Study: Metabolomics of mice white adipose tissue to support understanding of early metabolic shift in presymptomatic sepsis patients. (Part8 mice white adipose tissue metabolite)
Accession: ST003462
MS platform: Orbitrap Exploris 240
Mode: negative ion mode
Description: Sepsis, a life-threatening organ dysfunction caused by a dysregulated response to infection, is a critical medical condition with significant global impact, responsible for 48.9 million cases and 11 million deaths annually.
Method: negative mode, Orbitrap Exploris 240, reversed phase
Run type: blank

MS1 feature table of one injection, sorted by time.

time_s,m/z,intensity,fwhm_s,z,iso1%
10,318.867,2.6e4,16,-,-
11,182.897,1.1e5,20,-,-
11,554.720,1.1e5,10,1,17
11,188.933,9.2e4,14,-,-
11,330.887,8.9e4,12,-,-
11,335.862,8.1e4,11,-,-
11,482.790,8.1e4,13,1,28
11,138.907,8.0e4,14,-,-
11,298.835,7.8e4,14,-,-
11,334.864,7.1e4,12,-,-
11,262.858,6.8e4,12,-,-
11,121.913,6.4e4,17,-,-
11,163.929,6.0e4,13,-,-
11,280.869,5.8e4,8,-,-
11,147.939,5.6e4,16,-,-
11,263.866,4.9e4,55,-,-
11,108.936,4.8e4,8,-,-
11,203.906,4.6e4,13,-,-
11,252.830,4.6e4,13,-,-
11,159.916,4.0e4,10,-,-
11,343.870,4.0e4,25,-,-
11,476.819,3.5e4,13,-,-
11,420.790,3.5e4,19,-,-
11,322.879,3.4e4,8,-,-
11,196.805,3.3e4,8,-,-
11,324.835,3.2e4,15,-,-
11,305.860,2.9e4,15,-,-
11,349.836,2.9e4,8,-,-
11,478.818,2.9e4,17,-,-
11,300.832,2.7e4,9,-,-
11,558.717,2.5e4,10,-,-
11,200.801,2.4e4,13,-,-
12,340.855,4.3e4,15,-,-
12,447.815,3.1e4,22,-,-
12,294.869,2.8e4,19,-,-
12,208.934,2.4e4,39,-,-
12,152.925,2.4e4,23,-,-
12,102.934,1.1e5,47,-,-
12,320.859,3.3e4,15,-,-
12,257.768,3.2e4,13,-,-
12,178.815,2.7e4,21,-,-
12,451.791,2.6e4,11,-,-
12,361.857,2.5e4,15,-,-
12,203.074,2.4e4,10,-,-
12,144.894,2.4e4,13,-,-
13,100.904,6.4e4,15,-,-
13,566.722,3.0e4,53,1,53
14,138.860,9.5e4,21,-,-
14,416.797,9.4e4,42,-,-
14,453.786,9.0e4,55,-,-
14,210.885,6.8e4,31,-,-
14,92.920,6.4e4,18,-,-
14,562.728,5.5e4,10,-,-
14,207.919,5.2e4,19,-,-
14,212.882,5.1e4,53,-,-
14,142.897,4.1e4,15,-,-
14,198.803,3.9e4,12,-,-
14,406.768,3.3e4,8,-,-
14,340.836,2.6e4,21,-,-
14,200.940,2.4e4,34,-,-
14,128.878,9.5e4,26,-,-
14,255.770,5.4e4,14,-,-
14,342.871,4.7e4,23,-,-
14,316.801,4.5e4,11,-,-
14,325.833,2.8e4,17,-,-
14,476.776,2.7e4,13,-,-
14,421.796,2.3e4,23,-,-
16,200.933,8.4e4,41,-,-
16,172.938,4.9e4,31,-,-
16,253.773,3.2e4,16,-,-
16,564.727,3.1e4,29,-,-
17,197.940,1.1e5,42,-,-
17,236.759,5.8e4,16,-,-
17,336.835,4.6e4,26,-,-
17,169.945,4.2e4,32,-,-
17,215.926,3.8e4,35,-,-
17,345.867,3.6e4,20,-,-
17,342.833,2.4e4,14,-,-
17,178.880,7.2e4,31,-,-
17,270.866,4.9e4,26,-,-
17,260.838,3.5e4,17,-,-
18,418.796,4.4e4,23,-,-
18,332.843,2.7e4,23,-,-
19,142.947,5.4e4,38,-,-
22,188.908,3.0e4,34,-,-
22,301.885,2.4e4,25,-,-
23,171.941,2.8e4,20,-,-
24,161.926,5.2e4,36,-,-
25,168.946,3.5e4,41,-,-
27,460.799,2.8e4,37,-,-
28,199.936,6.8e4,45,-,-
28,117.936,5.2e4,51,-,-
28,191.932,2.3e4,12,-,-
29,462.797,3.4e4,50,-,-
29,424.805,3.0e4,22,-,-
29,126.952,2.7e4,40,-,-
31,387.794,3.3e4,43,-,-
33,455.786,4.1e4,39,-,-
33,459.799,3.5e4,42,-,-
34,129.936,1.1e5,7,-,-
